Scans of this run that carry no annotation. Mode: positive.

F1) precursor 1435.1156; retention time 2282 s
703.5980   618, 717.7005   32, 732.5914   802, 746.6183   92, 915.6666   999

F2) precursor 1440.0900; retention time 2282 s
706.5415   582, 707.5645   921, 708.5806   595, 720.6780   81, 721.5894   113, 722.5961   76, 732.6007   495, 733.6056   999, 734.6021   590, 746.6863   60, 747.6273   118, 748.6088   95, 916.7687   77, 917.7690   52, 1381.0981   109

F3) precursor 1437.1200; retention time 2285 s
678.7253   168, 679.6092   245, 692.7379   31, 693.5952   40, 703.6553   405, 704.6367   999, 705.6167   603, 718.7432   117, 719.7723   50, 732.7080   733, 733.5703   993, 734.5885   705, 735.7335   68, 746.5132   63, 747.6559   180, 748.7386   72, 758.6233   94, 759.6063   149, 773.6849   42, 817.6422   31, 915.6844   697, 916.6532   985, 917.6340   748, 1378.1246   82, 1419.1941   31

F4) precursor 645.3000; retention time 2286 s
267.2233   136, 268.2257   204, 269.2257   206, 270.2747   34, 341.9371   68, 342.9689   79, 503.5874   40, 628.1577   999

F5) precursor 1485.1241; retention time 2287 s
703.6161   568, 717.6855   40, 732.5635   41, 753.6614   35, 782.6030   846, 796.6079   94, 965.6649   999

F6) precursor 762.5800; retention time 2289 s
184.0363   999, 185.0174   353, 186.0175   338, 186.9865   81, 577.5636   264, 621.5401   203, 744.6036   31

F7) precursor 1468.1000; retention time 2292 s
732.6019   275, 733.5957   770, 734.5875   999, 735.5953   806, 736.6191   346, 746.5696   76, 747.6292   125, 748.6010   156, 749.6560   113, 750.6490   48, 760.6559   86, 761.7001   65, 762.7356   47, 917.6395   44, 918.7836   53, 919.7942   31, 1409.1636   72

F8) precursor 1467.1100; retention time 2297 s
707.5736   47, 708.7366   36, 732.6073   453, 733.5888   999, 734.6005   979, 735.6005   389, 746.5892   58, 747.6163   115, 748.6218   130, 749.7224   65, 759.6805   43, 760.6570   55, 917.7437   69, 918.6888   44, 1408.1880   84

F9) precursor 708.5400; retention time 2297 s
184.0731   999, 185.0768   290, 186.0775   125

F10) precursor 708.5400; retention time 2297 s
184.0246   999, 185.0205   342, 186.0243   130, 652.3972   32

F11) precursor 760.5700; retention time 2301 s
184.0366   999, 185.0100   261, 186.0538   101

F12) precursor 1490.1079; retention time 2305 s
732.5804   943, 746.6041   122, 758.5934   999, 772.7078   119, 915.7632   55, 941.6499   44, 1431.1476   66

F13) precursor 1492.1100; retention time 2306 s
732.5986   574, 733.5934   905, 734.5768   525, 746.6356   88, 747.5993   126, 748.6354   96, 758.5927   570, 759.6030   999, 760.6044   718, 772.7068   67, 773.6101   126, 774.6514   76, 916.7368   59, 917.7491   44, 941.7343   37, 942.7865   65, 943.8239   32, 1433.1534   91

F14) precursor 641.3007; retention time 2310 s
249.2717   34, 267.2211   806, 339.9865   264, 623.6450   127, 624.2985   999

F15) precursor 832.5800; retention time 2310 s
183.9859   999, 647.5961   50, 648.5594   99, 649.5778   52, 771.5532   49, 772.5368   668, 773.5304   320

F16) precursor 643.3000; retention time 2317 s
267.2498   381, 268.3107   133, 269.3127   149, 340.0568   44, 341.1545   35, 342.0131   109, 626.2092   999

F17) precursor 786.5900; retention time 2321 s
184.0142   999, 184.9940   245, 186.0004   89, 645.4744   90, 743.4866   114

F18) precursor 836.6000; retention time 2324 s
184.0152   999, 185.0154   176, 185.9965   37, 651.5676   133

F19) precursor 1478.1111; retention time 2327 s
720.5968   851, 732.6619   160, 734.6383   139, 746.6454   164, 758.6437   999, 772.6270   142, 903.8237   47, 941.6876   46, 1419.2365   61

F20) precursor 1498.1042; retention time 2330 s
705.6881   56, 706.6783   100, 732.5540   390, 740.5411   125, 746.6877   93, 758.7199   103, 766.6177   999, 780.5885   85, 792.6270   230, 793.7208   183, 915.6641   45, 975.7035   57, 976.8075   103, 1439.2095   81

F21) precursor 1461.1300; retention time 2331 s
702.7687   35, 703.6291   514, 756.7496   39, 758.6090   876, 759.6705   49, 772.7195   88, 941.6791   999

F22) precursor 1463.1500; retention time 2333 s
705.6411   625, 719.6260   35, 758.6146   999, 759.6412   45, 772.6310   89, 941.6925   946

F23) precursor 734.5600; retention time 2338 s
184.0280   999, 185.0078   300, 186.0297   116, 350.2305   43

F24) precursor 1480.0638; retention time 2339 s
720.6653   573, 721.5951   879, 722.6282   499, 732.7611   92, 733.6409   231, 734.6891   238, 735.6747   121, 736.7015   71, 746.6190   147, 747.5873   180, 748.6567   147, 758.6707   499, 759.5794   999, 760.6595   674, 772.7531   53, 773.6931   182, 774.6893   89, 904.8640   36, 905.7618   31, 942.7300   47, 943.7623   38, 1421.0482   117

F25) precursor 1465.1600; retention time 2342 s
705.6584   329, 706.6232   675, 707.6183   438, 720.7410   45, 721.6691   41, 732.7410   318, 733.6151   287, 746.6423   61, 747.6776   55, 758.6044   627, 759.6239   999, 760.6353   568, 772.6411   66, 773.5964   100, 941.7019   257, 942.6948   707, 943.6958   616, 1406.1461   62

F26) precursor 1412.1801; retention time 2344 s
705.6052   460, 706.6023   999, 707.5934   561, 720.6129   54, 888.6787   138, 889.6527   514, 890.6399   480

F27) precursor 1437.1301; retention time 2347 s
705.5914   670, 719.6214   34, 732.5692   999, 733.4913   37, 746.5980   101, 915.6506   968

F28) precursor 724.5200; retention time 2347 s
359.2589   180, 360.2428   320, 361.2341   241, 364.2380   726, 365.2407   999, 366.2382   552, 583.5297   49, 668.3873   78, 706.5431   353

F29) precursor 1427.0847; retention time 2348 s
705.5685   317, 706.6282   823, 707.5868   499, 720.6764   659, 721.5868   999, 722.6616   540, 734.7632   105, 889.8525   53, 890.6407   51, 903.6775   359, 904.7084   493, 905.7473   432, 1368.1854   42

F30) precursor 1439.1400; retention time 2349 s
705.6110   318, 706.6176   743, 707.6047   459, 720.7098   52, 721.6561   37, 732.5818   581, 733.5959   999, 734.6049   525, 746.6592   53, 747.6109   108, 748.6647   49, 889.6821   36, 915.6553   324, 916.6697   794, 917.6627   575, 1380.1978   33

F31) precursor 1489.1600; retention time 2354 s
705.6243   594, 706.6223   45, 707.6126   34, 719.7126   43, 782.7882   36, 783.6550   64, 784.6307   999, 798.7188   105, 966.9027   55, 967.7120   879, 968.6549   33

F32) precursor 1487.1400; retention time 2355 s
703.5799   62, 705.6143   531, 781.6406   38, 782.6006   999, 784.6160   88, 796.6190   110, 965.6482   855, 966.4192   43, 967.7532   81

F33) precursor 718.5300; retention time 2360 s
184.0222   155, 556.5474   100, 575.5481   96, 576.5516   138, 577.5241   999, 578.1963   42

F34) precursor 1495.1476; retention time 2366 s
705.6361   523, 719.7175   40, 790.5984   999, 804.6344   74, 973.6608   707

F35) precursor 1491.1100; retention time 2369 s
705.8092   137, 706.6466   326, 707.6595   149, 720.5955   34, 732.5854   865, 733.5903   799, 746.6292   145, 747.6281   132, 758.6371   938, 759.5883   999, 772.6308   148, 773.7214   148, 784.6409   326, 785.6522   633, 786.6512   193, 799.5690   57, 915.7128   46, 916.7191   65, 941.7701   47, 942.7078   56, 967.6816   112, 968.7100   390, 969.6777   239, 1432.2183   114

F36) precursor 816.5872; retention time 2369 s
184.0050   999, 506.3839   34, 550.3623   169, 631.6233   243, 675.5880   134

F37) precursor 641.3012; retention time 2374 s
249.1945   33, 267.2101   677, 339.9581   212, 585.4081   62, 624.2060   999

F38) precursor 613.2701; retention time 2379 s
239.1682   465, 327.2586   122, 339.9636   169, 357.0134   34, 501.3943   36, 556.4984   34, 557.3897   280, 595.3155   259, 596.2267   999, 597.0712   32

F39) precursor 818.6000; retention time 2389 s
184.0337   999, 185.0172   178, 186.0808   36, 550.3777   45, 551.3589   97, 552.4703   42, 633.6174   197

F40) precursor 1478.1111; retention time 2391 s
720.5800   862, 732.5542   572, 734.5852   164, 746.5844   650, 758.5894   999, 760.6298   92, 772.6317   142, 903.6383   47, 929.7010   40, 941.6901   55, 1419.1050   98

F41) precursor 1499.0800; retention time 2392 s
690.5601   664, 691.6660   736, 704.7010   114, 707.5546   187, 708.6358   99, 716.7358   134, 717.7463   171, 731.5850   82, 732.6715   419, 733.6818   256, 740.6648   143, 758.6177   132, 759.6262   216, 766.5945   489, 767.6733   731, 782.7098   346, 783.7411   162, 791.7512   208, 792.6648   236, 793.7646   221, 808.7948   701, 809.6033   999, 822.8348   217, 894.7648   98, 965.5465   210, 977.7355   100, 992.7301   150, 1440.1252   236

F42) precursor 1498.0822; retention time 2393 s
690.5973   749, 704.7765   88, 705.5802   55, 706.5988   203, 707.6863   203, 708.6910   53, 716.5712   133, 732.5616   493, 740.6086   200, 758.6762   204, 766.5120   560, 778.7711   57, 780.6620   95, 782.6120   137, 784.7449   65, 790.5769   203, 791.5931   478, 792.6489   411, 793.6357   185, 808.0500   138, 808.7163   999, 822.6827   191, 873.8080   74, 941.7446   48, 975.7172   87, 976.6412   75, 991.8578   96, 1439.1486   116

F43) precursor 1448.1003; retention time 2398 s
690.5800   754, 704.6055   116, 716.6666   73, 732.5734   64, 758.5928   999, 759.3227   41, 772.6250   143, 873.7551   47, 941.7585   86, 1389.1219   52

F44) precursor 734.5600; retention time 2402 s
183.9972   999, 184.9858   276, 185.9839   114

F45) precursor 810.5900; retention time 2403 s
184.0202   999, 185.0034   140, 186.0370   37, 528.2676   64, 625.5468   36

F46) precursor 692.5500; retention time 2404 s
184.0424   999, 185.0305   251, 186.0187   106, 451.3014   31, 452.3233   34, 551.5377   37, 636.4603   42

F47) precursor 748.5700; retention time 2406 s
183.9976   999, 184.9825   285, 185.9861   97, 359.1969   103, 364.2095   53, 388.2308   62, 390.2207   388, 730.4842   85

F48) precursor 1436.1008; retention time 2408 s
690.5685   896, 704.5947   133, 716.6527   70, 720.6143   62, 746.6127   999, 760.6436   150, 873.7158   48, 929.7338   77, 1377.1565   52

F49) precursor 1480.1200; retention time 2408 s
690.5495   633, 704.5823   95, 720.5483   325, 721.5726   449, 722.6587   232, 732.5991   429, 733.6049   821, 734.5961   543, 735.5849   50, 736.6715   42, 746.5746   545, 747.6162   999, 748.5944   416, 758.6050   238, 759.5638   473, 760.6107   413, 761.6573   144, 762.6431   95, 773.6492   113, 774.7528   61, 790.6096   978, 804.5559   133, 818.7341   34, 916.6599   37, 917.8136   35, 943.7419   34, 973.7612   44, 1421.0410   314

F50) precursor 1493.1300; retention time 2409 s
721.6523   33, 733.6591   31, 734.6733   44, 746.6147   999, 747.6208   985, 759.7062   60, 760.6384   180, 761.6337   179, 772.6469   43, 773.6227   44, 929.7352   52, 930.7070   68, 1434.1654   56

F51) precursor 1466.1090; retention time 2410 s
706.6752   36, 707.6765   42, 720.5972   993, 732.5859   61, 733.6110   112, 734.6093   183, 746.6337   999, 747.6477   30, 759.6854   49, 760.6501   199, 903.7209   41, 929.7582   51, 1407.1536   48

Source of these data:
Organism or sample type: Homo sapiens
Mass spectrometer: LTQ Orbitrap Velos
Preparation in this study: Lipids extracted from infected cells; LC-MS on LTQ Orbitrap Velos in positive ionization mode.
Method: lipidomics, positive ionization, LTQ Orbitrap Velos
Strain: 2B4
Dose: MOI 5
Time: 60 h post-infection
Treatment: icSARS-CoV delta ORF6 mutant infection
Material: cells
Dataset: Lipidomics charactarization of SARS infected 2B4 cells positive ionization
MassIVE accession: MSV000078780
